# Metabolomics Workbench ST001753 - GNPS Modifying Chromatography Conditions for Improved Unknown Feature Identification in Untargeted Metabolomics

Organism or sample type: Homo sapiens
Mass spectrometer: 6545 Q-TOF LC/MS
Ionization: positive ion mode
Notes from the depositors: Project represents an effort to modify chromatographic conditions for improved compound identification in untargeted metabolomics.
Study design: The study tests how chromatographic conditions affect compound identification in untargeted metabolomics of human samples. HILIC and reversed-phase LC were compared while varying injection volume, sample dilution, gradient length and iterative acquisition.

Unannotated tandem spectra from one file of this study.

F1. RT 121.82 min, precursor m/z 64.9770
63.9264(100)
64.9268(39)
65.0370(5)

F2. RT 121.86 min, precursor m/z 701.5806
149.1310(1)
184.0697(2)
215.1766(6)
226.9489(7)
233.2240(4)
265.2464(7)
265.2735(1)
327.2998(2)
333.2375(11)
362.9196(1)
369.3475(9)
403.8517(2)
458.8713(2)
579.7935(1)
603.3774(4)
659.2914(1)
661.2808(2)
684.5446(2)
698.9681(1)
701.5806(100)

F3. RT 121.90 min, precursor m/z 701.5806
64.9759(4)
147.1192(2)
177.1101(3)
179.1781(5)
184.0713(11)
215.1821(2)
233.2228(3)
269.9274(4)
276.8333(1)
333.2261(3)
334.2347(2)
338.2713(4)
362.9223(8)
369.3547(8)
388.7278(5)
421.0447(3)
445.3399(2)
449.8503(1)
560.4935(1)
656.0231(3)
668.5282(10)
701.5819(100)

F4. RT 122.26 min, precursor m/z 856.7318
121.0486(5)
226.0911(22)
266.9235(2)
299.1351(6)
321.1811(29)
450.3042(7)
575.4728(18)
576.4992(33)
585.5073(3)
585.9279(13)
675.9572(5)
788.6009(6)
798.5640(8)
807.7633(13)
811.0505(3)
832.6276(21)
856.7209(100)

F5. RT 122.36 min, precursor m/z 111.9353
51.0424(25)
55.0538(11)
57.9339(13)
70.0266(26)
70.9564(18)
70.9807(13)
71.0744(8)
71.9296(100)
78.0319(69)
78.0604(5)
81.9371(100)

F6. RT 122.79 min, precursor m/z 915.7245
86.0959(100)
87.0938(12)
88.1140(8)
226.9505(16)
398.2976(4)
577.5146(6)
581.5579(3)
602.4821(10)
602.5172(7)
633.4454(3)
644.8052(7)
769.8231(5)
779.8945(13)
780.3405(2)
780.5331(3)
788.2968(4)
806.0049(3)
839.1552(8)
915.7266(58)

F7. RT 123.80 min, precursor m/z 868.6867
158.9647(1)
286.1312(2)
299.1404(1)
334.0090(1)
420.8685(1)
499.0624(1)
535.4908(1)
564.4274(1)
573.4940(2)
579.5173(4)
595.5545(1)
596.8356(2)
598.8272(1)
618.8615(1)
659.2878(1)
692.8306(1)
728.3234(1)
748.5744(1)
800.7613(3)
831.6981(2)
841.7977(2)
868.6858(100)

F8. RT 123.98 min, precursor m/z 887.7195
226.9529(100)
309.0919(15)
341.2973(47)
412.8714(12)
477.2661(10)
604.5266(30)
604.6461(3)
615.8121(15)
623.4119(3)
627.5120(17)
628.5260(56)
636.5020(32)
659.2786(33)
752.7749(32)
777.5845(19)
788.4219(5)
819.2313(23)
819.5626(14)
824.4547(24)
829.6314(37)
868.4550(18)

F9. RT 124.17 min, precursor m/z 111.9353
43.0160(31)
55.9348(50)
70.9413(100)
70.9784(47)
71.9298(80)
79.0310(69)
79.0587(4)
81.9367(86)
82.0620(10)

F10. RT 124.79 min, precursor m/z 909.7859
46.0652(16)
81.0723(2)
430.0923(1)
501.8436(1)
569.8389(1)
605.3965(2)
605.6616(1)
621.3884(3)
621.4680(1)
630.5341(1)
649.5242(1)
726.8029(2)
773.7150(1)
782.6091(3)
796.6877(3)
811.6682(3)
840.7126(1)
841.7106(2)
842.1048(1)
842.7103(1)
876.0297(2)
909.7874(100)

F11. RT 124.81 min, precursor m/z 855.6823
227.9563(5)
362.9230(7)
437.2032(2)
441.2913(1)
509.8319(6)
527.3731(5)
575.5048(2)
581.6676(1)
635.8819(2)
651.8495(5)
697.6446(3)
821.0726(6)
838.4166(1)
855.6944(100)

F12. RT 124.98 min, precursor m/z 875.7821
46.0656(100)
47.0667(4)
60.0551(8)
135.1134(4)
336.9227(4)
573.4965(4)
575.4937(16)
576.4868(6)
577.5036(5)
578.5196(6)
589.5054(5)
602.5092(4)
603.5250(10)
603.7893(4)
604.5253(7)
631.0605(5)
671.8109(4)
702.7517(3)
808.5776(18)
808.6906(3)
855.0045(3)
875.7828(23)

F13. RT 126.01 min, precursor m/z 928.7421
74.0965(100)
80.0548(2)
100.1118(4)
109.1010(5)
297.2734(3)
622.4791(2)
745.9207(3)
928.7416(96)

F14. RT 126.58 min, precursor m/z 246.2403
64.9778(6)
86.9325(2)
88.0742(47)
90.9766(10)
106.0860(22)
112.8744(3)
128.8726(7)
140.8719(2)
156.8646(6)
157.8761(2)
171.8643(9)
172.8604(12)
184.1604(2)
228.2196(1)
246.2435(100)

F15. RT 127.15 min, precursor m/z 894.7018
90.9766(1)
158.9612(1)
294.9401(1)
469.9330(1)
608.8782(1)
622.8986(1)
670.7902(1)
691.1396(1)
803.8423(1)
894.7016(100)

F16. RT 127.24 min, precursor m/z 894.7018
64.9762(1)
74.0964(1)
88.1111(1)
158.9613(1)
226.9538(1)
339.0083(1)
627.4479(1)
632.8060(2)
845.8741(1)
894.7018(100)

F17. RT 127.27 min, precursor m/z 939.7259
46.0644(7)
111.1149(15)
147.0648(26)
226.9526(100)
301.1173(20)
566.8923(8)
575.4940(16)
582.8610(22)
621.7949(10)
637.1629(19)
679.0060(13)
700.5547(16)
751.6166(35)
771.7554(7)
782.5665(7)
804.5399(10)
842.8486(13)
867.7902(4)
907.4771(15)
907.6048(4)
922.3427(5)

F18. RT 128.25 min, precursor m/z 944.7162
89.1163(2)
90.0876(1)
90.1165(1)
90.9773(1)
100.1128(2)
137.0445(3)
140.0616(1)
369.3549(2)
740.8318(2)
741.7795(1)
808.9049(1)
809.8055(1)
835.6891(1)
876.5522(1)
877.7209(10)
895.7423(1)
908.7515(1)
925.9334(1)
944.7200(100)

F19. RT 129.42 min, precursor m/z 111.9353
56.0574(100)
67.0549(50)
70.0667(21)
70.9413(59)
71.9272(56)
81.9358(16)
83.0490(47)

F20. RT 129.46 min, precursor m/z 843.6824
362.9239(10)
362.9753(1)
420.8743(2)
436.8238(1)
461.1996(4)
565.5203(6)
587.5029(3)
608.7991(2)
767.1280(5)
798.6339(2)
830.7618(2)
832.5691(9)
834.5247(2)
843.6847(100)

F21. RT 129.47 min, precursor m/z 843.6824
72.0804(3)
226.9477(1)
247.1982(6)
420.8812(6)
587.5124(4)
588.4898(3)
619.5641(1)
639.8928(3)
718.8293(2)
719.8464(1)
764.2608(6)
812.7068(7)
843.6799(100)

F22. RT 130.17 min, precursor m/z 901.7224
98.1034(6)
137.1303(4)
175.1473(5)
189.1583(3)
193.1487(5)
250.2488(5)
263.2341(5)
339.2820(5)
452.3786(6)
508.4518(4)
599.4939(4)
600.5078(21)
601.5112(19)
602.5157(25)
603.5172(14)
604.5272(21)
605.5355(6)
704.8701(4)
731.4980(3)
742.6019(3)
884.7606(8)
901.7222(100)

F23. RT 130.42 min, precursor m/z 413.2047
86.0950(17)
90.9767(34)
195.8906(20)
199.0404(14)
230.8846(11)
233.9538(35)
261.1094(13)
276.8080(11)
307.8139(24)
339.8123(26)
353.8154(26)
367.7979(100)
372.1154(12)
395.1462(5)

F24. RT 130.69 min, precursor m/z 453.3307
144.9136(26)
172.8628(27)
187.0348(89)
188.0376(20)
218.8610(10)
229.8062(11)
262.8539(5)
272.8015(5)
273.7971(33)
317.7729(14)
318.7877(52)
319.0392(4)
319.7851(16)
323.8080(6)
363.7857(67)
385.1786(8)
385.8300(12)
390.1816(10)
405.0028(21)
406.9643(6)
408.7845(100)
453.3360(41)

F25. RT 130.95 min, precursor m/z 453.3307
57.0690(5)
64.9767(13)
89.0570(11)
159.9646(7)
170.0016(7)
172.8581(13)
174.8760(5)
187.0363(100)
196.9480(6)
212.0497(18)
214.0436(14)
273.7873(11)
274.7962(7)
289.7899(7)
317.7914(4)
317.8987(8)
318.7917(40)
363.2540(6)
363.7884(79)
379.7850(12)
408.7887(30)
453.3329(15)

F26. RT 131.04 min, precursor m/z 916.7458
71.0868(5)
73.0782(5)
107.9673(3)
125.1295(5)
226.9321(7)
339.2828(2)
362.9209(2)
458.1137(3)
564.5089(8)
612.5011(2)
636.1805(7)
744.8402(2)
780.8095(3)
829.9098(2)
848.5203(9)
849.4690(3)
853.6126(4)
863.1573(5)
883.5268(8)
884.5908(5)
911.6119(13)
916.7448(100)

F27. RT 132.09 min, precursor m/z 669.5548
57.0693(7)
88.1104(2)
119.0823(5)
151.1452(2)
259.2374(8)
288.9264(3)
301.2147(6)
330.9404(1)
391.1746(2)
439.8176(6)
471.3286(1)
533.7682(8)
541.2804(1)
578.7361(1)
606.5189(2)
635.4102(7)
669.5556(100)

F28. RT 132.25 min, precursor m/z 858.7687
184.0679(54)
226.9468(100)
317.8316(22)
362.9169(51)
430.3660(57)
508.8052(45)
518.8314(20)
549.8826(14)
586.7946(63)
611.5418(45)
684.1226(36)
789.8223(50)
810.5703(65)
824.5284(99)

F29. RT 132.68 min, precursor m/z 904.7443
74.0966(11)
575.4813(1)
621.4857(1)
624.4906(1)
831.7319(1)
904.7430(100)

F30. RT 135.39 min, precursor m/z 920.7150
200.9516(3)
363.3599(3)
503.8517(2)
512.8921(1)
580.8380(2)
638.4921(1)
648.8518(1)
688.3715(1)
798.5364(2)
829.1113(2)
853.7153(3)
867.8821(2)
889.7889(1)
920.7191(100)

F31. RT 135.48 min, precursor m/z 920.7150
125.0935(2)
226.9504(2)
362.9178(3)
424.4194(1)
455.8797(2)
475.7008(1)
498.9020(2)
576.5092(4)
675.0428(1)
677.9648(2)
716.3992(5)
784.9041(1)
784.9631(4)
853.0131(1)
920.7162(100)

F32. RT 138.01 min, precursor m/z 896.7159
226.9493(2)
414.8658(1)
420.8807(1)
524.7922(1)
546.8272(1)
556.8061(2)
556.8738(3)
692.7139(2)
692.8536(2)
715.7420(1)
760.7549(1)
760.8415(2)
760.9848(1)
781.5554(2)
828.5008(3)
828.5386(1)
829.5319(1)
851.3205(2)
879.6978(2)
887.6437(1)
894.6951(1)
896.7158(100)

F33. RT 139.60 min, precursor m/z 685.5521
45.0342(12)
147.0660(36)
158.9609(14)
268.2220(30)
278.8930(9)
318.2092(9)
413.8697(17)
414.8550(14)
414.8974(3)
430.0578(30)
430.0974(14)
442.5049(3)
523.8904(4)
550.2017(12)
685.5465(100)

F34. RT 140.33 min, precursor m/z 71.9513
41.0250(2)
41.0395(9)
42.0341(37)
44.0503(100)
45.0519(8)
55.9347(6)
55.9557(2)
56.0487(7)
57.0580(6)
71.9512(18)

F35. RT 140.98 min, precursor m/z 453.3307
71.0862(9)
146.9125(4)
177.0150(19)
177.1118(3)
187.0369(100)
188.0360(14)
261.1372(11)
262.8497(8)
274.7984(18)
289.7183(5)
289.7916(6)
318.7938(54)
319.7966(14)
321.2009(5)
339.1407(13)
363.3282(7)
363.7887(44)
364.2148(3)
377.8183(3)
389.8012(14)
408.7845(63)
453.3325(18)

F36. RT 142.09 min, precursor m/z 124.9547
81.0315(10)
83.9291(100)
83.9607(5)
83.9815(2)
96.0702(64)

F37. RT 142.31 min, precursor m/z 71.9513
42.0345(36)
44.0504(100)
55.9355(2)
56.0501(22)
57.0578(4)
71.9525(6)

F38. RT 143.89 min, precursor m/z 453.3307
90.9765(8)
121.9520(27)
136.0450(9)
137.1338(7)
169.9995(9)
174.8764(6)
186.0558(10)
187.0351(66)
187.9780(6)
220.0965(10)
271.8915(15)
273.7933(29)
316.9765(17)
318.7924(100)
319.7987(24)
338.8821(7)
363.7838(24)
379.7870(20)
405.2213(9)
408.7858(60)
421.2485(13)
453.3293(38)

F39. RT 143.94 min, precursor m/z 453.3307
47.0682(7)
90.9734(12)
163.1100(6)
187.0334(100)
262.8571(15)
273.7943(21)
274.8001(9)
276.9411(7)
290.7982(10)
291.8015(21)
303.2108(24)
318.7928(60)
319.7936(10)
351.8102(6)
363.7897(19)
379.7865(28)
385.9826(35)
404.7918(11)
407.7404(9)
408.7821(69)
435.1952(7)
435.2718(11)

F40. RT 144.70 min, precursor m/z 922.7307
49.9700(1)
226.9450(2)
234.9131(2)
299.9268(1)
319.9330(1)
360.0208(2)
512.2198(2)
563.9727(1)
582.8839(1)
592.8333(1)
650.3474(2)
650.8613(3)
674.9479(2)
677.9910(1)
685.6641(1)
776.9752(1)
790.9750(1)
795.6387(3)
854.5537(1)
873.2162(2)
890.7018(1)
922.7354(100)

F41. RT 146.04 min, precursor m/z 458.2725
68.9945(73)
119.0854(79)
121.0494(56)
139.0744(33)
239.9340(34)
256.9245(15)
268.1071(72)
269.9539(4)
273.9621(23)
316.8368(76)
322.8889(13)
322.9576(16)
346.8258(50)
351.8248(53)
380.1739(38)
382.2526(100)
382.3313(4)
390.9615(8)

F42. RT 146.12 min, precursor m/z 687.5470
205.0005(51)
269.1339(52)
280.9019(21)
294.9330(89)
297.2793(46)
297.7591(12)
319.2005(36)
347.9012(42)
356.9320(41)
415.8671(69)
452.0901(81)
475.2158(99)
483.7915(38)
535.2460(10)
550.9269(21)
559.7816(29)
642.1147(37)
685.8857(100)
686.0393(46)

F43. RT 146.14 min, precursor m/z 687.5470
143.0348(63)
278.8839(85)
319.2136(75)
333.0445(40)
337.9164(99)
348.3616(23)
369.3431(100)
414.8682(36)
431.0868(11)
432.0880(51)
469.2327(17)
473.7623(8)
483.8676(15)
492.0561(14)
567.8203(39)
618.9672(12)
619.5281(23)
627.0206(26)
655.8458(53)
669.3832(66)

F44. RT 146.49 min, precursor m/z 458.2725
64.9786(18)
119.0840(100)
120.0901(8)
122.0915(4)
157.1316(6)
175.0134(14)
223.0947(34)
223.1358(2)
254.8699(7)
264.0895(3)
267.1910(9)
272.9479(15)
276.9123(5)
313.1577(25)
318.2477(17)
323.0039(19)
339.1998(13)
341.3092(12)
367.1927(6)
380.2017(13)
411.2054(5)

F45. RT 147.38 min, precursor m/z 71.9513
42.0347(66)
43.0415(10)
44.0503(100)
55.0537(7)
55.9350(8)
56.0503(12)
57.0569(8)
71.9519(8)

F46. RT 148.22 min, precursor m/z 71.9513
42.0349(44)
43.0431(2)
44.0501(100)
55.9342(3)
55.9563(6)
56.0504(13)
57.0564(7)
71.9524(21)

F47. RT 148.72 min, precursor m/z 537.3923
74.0433(3)
108.0666(22)
108.1072(1)
147.0639(10)
226.9464(8)
239.9604(3)
264.9270(2)
281.0481(3)
282.0539(4)
282.2780(11)
286.9381(6)
299.3034(17)
341.0141(1)
416.0257(3)
441.7955(2)
479.2918(8)
493.0890(10)
505.1796(4)
521.3036(2)
537.3922(100)

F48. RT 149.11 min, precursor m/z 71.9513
42.0344(48)
43.0562(7)
44.0504(100)
44.0748(2)
55.0540(4)
58.0653(5)
70.0651(6)
71.9517(30)

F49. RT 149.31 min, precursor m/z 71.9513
41.0377(5)
42.0347(63)
44.0503(100)
55.0422(13)
56.0493(6)
57.0573(19)
70.0659(8)
71.9517(39)

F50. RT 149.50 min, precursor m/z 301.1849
51.9400(42)
154.0791(9)
158.9692(4)
164.8713(86)
165.8714(43)
166.8877(38)
168.8671(36)
180.8658(19)
182.9205(13)
187.9439(5)
194.8812(100)
196.8540(29)
196.8877(18)
207.9093(21)
225.0368(47)
226.9072(11)
227.0753(14)
227.9102(28)
245.1225(25)
255.1079(20)
255.2095(19)
301.1859(16)

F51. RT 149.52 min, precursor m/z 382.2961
46.0668(62)
64.9783(12)
81.0690(5)
185.0949(10)
238.0608(36)
240.2360(24)
246.9805(31)
293.2095(19)
307.8848(47)
307.9406(2)
309.1530(6)
325.1621(6)
353.1095(10)
382.3013(100)

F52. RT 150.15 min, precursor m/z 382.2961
80.0239(13)
90.9746(36)
112.0740(33)
119.9546(26)
137.0571(35)
166.9418(9)
178.9561(18)
187.0220(9)
196.1222(17)
220.1390(20)
262.1212(23)
264.8142(7)
268.8017(13)
276.1320(27)
295.1058(14)
295.2620(18)
327.1334(19)
337.3127(8)
350.2404(13)
354.0784(7)
364.3532(11)
382.2992(100)

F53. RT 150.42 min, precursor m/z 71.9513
41.0381(3)
42.0346(36)
44.0499(100)
46.0616(7)
55.9583(12)
57.0575(22)
70.0646(3)
71.9520(22)

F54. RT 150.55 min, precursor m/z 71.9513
42.0337(22)
43.0545(4)
44.0499(100)
55.9351(4)
55.9557(3)
56.0498(15)
57.0557(3)
70.0639(2)
71.9516(58)

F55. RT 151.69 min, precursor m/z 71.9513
42.0344(57)
44.0502(100)
55.0555(17)
55.9583(10)
56.0496(25)
57.0570(19)
69.1126(2)
71.9513(34)

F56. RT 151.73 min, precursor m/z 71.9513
42.0347(15)
42.5085(3)
43.0418(7)
44.0500(100)
55.9579(17)
56.0493(5)
71.9518(20)

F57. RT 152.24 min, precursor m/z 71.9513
42.0337(17)
44.0499(100)
44.0703(2)
44.2722(4)
55.0546(24)
55.9586(10)
56.0503(8)
57.0565(8)
71.9520(40)

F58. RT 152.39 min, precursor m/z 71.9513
42.0341(19)
43.9522(11)
44.0502(100)
55.9352(12)
55.9556(5)
56.0500(13)
57.0581(12)
58.0636(2)
71.9529(13)

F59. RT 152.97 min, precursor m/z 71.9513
40.2119(3)
42.0348(67)
44.0500(100)
55.9583(12)
56.0501(2)
57.0573(15)
70.0670(6)
71.9526(32)

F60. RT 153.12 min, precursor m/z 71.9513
42.0346(83)
43.0174(5)
43.0284(4)
43.0422(10)
44.0131(9)
44.0499(100)
55.9347(20)
55.9566(11)
56.0495(15)
70.0647(10)
71.9515(43)

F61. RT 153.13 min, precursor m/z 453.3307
155.9857(13)
172.8611(46)
173.1912(13)
174.8787(5)
187.0345(45)
229.8027(8)
237.0757(18)
244.7896(6)
249.9473(6)
273.7933(23)
318.7888(100)
319.8040(26)
351.0869(6)
363.7863(72)
370.2388(10)
379.7721(8)
380.8780(6)
385.1800(7)
389.2318(13)
407.7811(19)
408.7836(71)
453.3269(86)

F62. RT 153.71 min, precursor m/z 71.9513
42.0349(31)
43.4531(7)
44.0501(100)
44.5345(2)
44.6040(4)
55.9327(3)
55.9566(8)
56.0500(9)
57.0568(10)
71.9521(17)

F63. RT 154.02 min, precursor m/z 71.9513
41.0398(6)
42.0342(34)
44.0503(100)
55.9344(5)
55.9560(4)
56.0496(23)
57.0589(14)
71.9520(41)
